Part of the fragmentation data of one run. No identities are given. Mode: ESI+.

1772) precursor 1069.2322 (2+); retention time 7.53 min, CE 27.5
243.8900;190
306.6227;193
309.2791;999
310.2847;314
410.0306;200
411.0578;209
414.2997;190
514.8997;240
612.4477;211
645.6819;226
681.1830;226
753.5132;233
1030.4764;255
2084.0862;284

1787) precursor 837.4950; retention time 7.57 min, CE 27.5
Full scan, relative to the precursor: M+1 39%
86.0967;135
91.9509;999
146.9823;492
151.0818;103
569.4553;503
693.4448;382
752.5162;242

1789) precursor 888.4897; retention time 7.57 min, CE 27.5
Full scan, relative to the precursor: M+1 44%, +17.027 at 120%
86.0968;350
91.9509;701
146.9823;999
258.1421;159
330.0645;143
488.2469;160
547.4764;201
562.4647;157
569.4573;861
620.4782;227
693.4526;367
723.8849;182
725.6153;183
752.5278;205

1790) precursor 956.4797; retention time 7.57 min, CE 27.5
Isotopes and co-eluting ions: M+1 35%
67.0123;208
86.0968;274
91.9486;867
91.9549;623
146.9826;803
218.8325;273
227.9189;256
269.2345;358
441.2845;305
467.5681;301
569.4521;813
644.5343;293
693.4449;716
752.5193;999

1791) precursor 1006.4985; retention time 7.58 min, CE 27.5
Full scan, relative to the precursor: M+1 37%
81.9149;218
89.0600;222
91.9528;961
146.9825;475
166.1350;262
361.7300;281
410.6854;251
551.4044;256
619.4702;999
802.5378;332
937.6313;301

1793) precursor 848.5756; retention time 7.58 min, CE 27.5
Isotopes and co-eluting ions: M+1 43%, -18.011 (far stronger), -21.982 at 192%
86.0966;280
91.9518;999
146.9824;323
182.9143;211
184.0750;252
193.9551;234
258.1494;217
352.8538;229
454.1779;211
665.5114;747

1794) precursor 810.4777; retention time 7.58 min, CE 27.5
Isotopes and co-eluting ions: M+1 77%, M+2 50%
86.0969;236
91.9501;233
146.9822;527
165.9899;107
184.0738;999
185.0779;158
517.4760;142
569.4545;477
586.2863;120
693.4411;340
724.9045;130
752.5245;205

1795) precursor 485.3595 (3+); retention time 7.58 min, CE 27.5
103.4532;156
123.8929;145
127.5705;173
143.8726;147
180.9178;161
195.6209;174
200.8115;148
335.2884;151
350.2005;172
352.9398;195
485.3637;999
829.2820;219

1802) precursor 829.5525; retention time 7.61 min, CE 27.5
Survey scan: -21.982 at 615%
86.0966;423
87.1000;62
91.9497;271
146.9823;999
184.0742;771
252.2758;73
368.0355;64
389.1313;73
624.5070;69
645.4795;93
646.4896;708

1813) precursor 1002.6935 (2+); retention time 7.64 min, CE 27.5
145.6451;37
159.9498;39
168.3696;43
177.1127;65
192.7177;42
193.1624;44
204.2581;50
204.3338;49
207.6295;55
309.2795;999
350.2979;64
390.7877;65
580.0787;73
911.0737;80

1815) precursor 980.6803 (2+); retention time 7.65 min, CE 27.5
223.5405;75
242.4219;72
268.0240;76
309.2801;999
529.0405;109
655.6498;97
760.0170;110
913.2300;139

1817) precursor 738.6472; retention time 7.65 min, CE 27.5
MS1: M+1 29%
66.0795;48
79.9284;54
91.9519;212
124.0163;59
184.0740;999
304.9660;62
405.8789;63
442.2432;52
533.0590;58
670.9835;54
733.6008;77

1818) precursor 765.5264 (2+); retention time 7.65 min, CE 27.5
113.3907;290
184.0743;999
195.8864;312
221.6139;386
225.9538;315
326.2801;313
329.6654;340
427.8947;351
929.1522;441
1014.0159;412
1132.9574;406

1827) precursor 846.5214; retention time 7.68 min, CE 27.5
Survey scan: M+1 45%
86.0967;418
91.9523;59
95.0860;21
109.1020;22
146.9823;999
188.0095;35
465.2397;53
524.3145;23
573.4903;270
595.3746;34
595.4717;935
719.4648;334
778.5409;250
779.1794;23

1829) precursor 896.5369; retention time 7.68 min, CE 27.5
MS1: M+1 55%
86.0967;260
91.9540;42
146.9822;568
203.1808;24
337.2747;45
465.2376;21
489.2412;28
623.5107;78
645.4875;999
769.4794;251
828.5575;101

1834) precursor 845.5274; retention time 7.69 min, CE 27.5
86.0967;481
91.9493;597
100.8529;203
162.9564;999
212.1485;245
212.7713;213
221.8797;206
256.9578;204
262.0152;234
410.2671;225

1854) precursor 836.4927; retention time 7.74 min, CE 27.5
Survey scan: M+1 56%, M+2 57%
86.0967;317
91.9520;999
92.0161;143
146.9824;598
184.0745;573
595.4733;732
636.8454;172

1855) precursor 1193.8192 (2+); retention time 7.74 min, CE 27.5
165.8341;151
316.5840;168
386.0928;170
390.1064;191
398.9860;210
451.0281;187
461.4628;169
532.6168;193
595.4775;372
645.4875;999
646.4974;445
769.4795;232
802.5367;240
828.5625;515

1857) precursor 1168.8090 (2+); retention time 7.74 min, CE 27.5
163.7435;174
174.7156;175
188.3007;170
203.6726;186
419.0421;246
471.9961;248
473.5549;236
504.8916;254
595.4741;412
645.4882;940
769.4822;761
828.5582;999
1038.2339;256

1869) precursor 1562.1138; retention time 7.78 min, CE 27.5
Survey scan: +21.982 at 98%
184.0741;999
645.4875;105
769.4822;27
806.5808;28

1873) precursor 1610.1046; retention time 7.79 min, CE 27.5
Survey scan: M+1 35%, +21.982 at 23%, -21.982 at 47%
134.8960;79
140.5824;71
146.9816;438
161.7140;76
184.0733;325
198.0914;91
595.4768;336
645.4880;999
646.4947;407
769.4813;232
803.5572;148
828.5496;182
993.3807;144

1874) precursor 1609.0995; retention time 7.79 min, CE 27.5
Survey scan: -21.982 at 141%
146.9818;499
201.4256;135
234.9147;136
303.2917;142
329.7949;144
377.2108;170
619.4764;448
620.4800;248
636.8886;179
645.4928;999
645.5870;215
646.4929;444
769.4774;347
1417.6543;192

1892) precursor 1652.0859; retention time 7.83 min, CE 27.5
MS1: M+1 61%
135.6496;236
146.9819;381
173.7034;242
184.8062;287
199.9624;301
383.2122;345
430.6216;371
460.9074;333
546.6332;400
559.8391;336
595.4733;644
645.4934;999
768.5740;407
815.4583;409

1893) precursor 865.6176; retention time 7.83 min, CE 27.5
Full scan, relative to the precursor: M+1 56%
91.9498;834
119.0276;217
159.8118;184
184.0736;999
366.2010;215
380.2622;216
735.9925;234

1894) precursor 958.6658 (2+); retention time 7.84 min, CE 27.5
133.0861;136
144.9009;35
177.1127;44
204.1923;37
223.7346;41
309.2796;999
310.2845;199
387.9294;57
442.9522;56
702.6816;63
744.7255;54

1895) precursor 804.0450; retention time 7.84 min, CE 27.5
68.9413;20
86.0968;148
87.1002;21
91.9539;47
146.9824;283
184.0741;999
619.4694;35
620.4761;254
621.4761;46
744.4697;29

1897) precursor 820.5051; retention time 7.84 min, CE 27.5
86.0966;81
91.9499;260
146.9828;107
184.0740;999
185.0773;205
186.0776;44
222.0152;117
367.0346;40
564.9158;41
569.4538;110
693.4384;48

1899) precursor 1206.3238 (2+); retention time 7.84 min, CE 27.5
256.1712;65
339.5508;81
362.1028;83
595.4774;251
596.4769;154
645.4888;999
646.4942;193
719.4695;259
769.4786;382
770.4911;117
778.5463;228
828.5611;331
829.5544;101
1098.9335;101

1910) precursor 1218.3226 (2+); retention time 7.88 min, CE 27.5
185.1383;284
226.8319;266
274.6109;308
321.4494;348
362.8417;315
380.2521;316
515.1432;427
619.4730;774
645.4904;999
646.4861;458
828.5563;532
829.5767;403
961.2772;437
1796.1702;449

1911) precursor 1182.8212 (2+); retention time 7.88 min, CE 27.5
171.0964;481
186.2201;499
289.6996;659
468.8280;723
699.0834;711
828.5656;999
1538.5259;892
1685.7137;902
1971.8258;948
2183.9263;956
2341.1077;999

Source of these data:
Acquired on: Thermo Q Exactive Orbitrap
Study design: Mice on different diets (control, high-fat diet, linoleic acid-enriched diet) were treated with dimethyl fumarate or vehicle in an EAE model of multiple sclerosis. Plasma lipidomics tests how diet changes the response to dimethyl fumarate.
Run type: pooled QC
Sample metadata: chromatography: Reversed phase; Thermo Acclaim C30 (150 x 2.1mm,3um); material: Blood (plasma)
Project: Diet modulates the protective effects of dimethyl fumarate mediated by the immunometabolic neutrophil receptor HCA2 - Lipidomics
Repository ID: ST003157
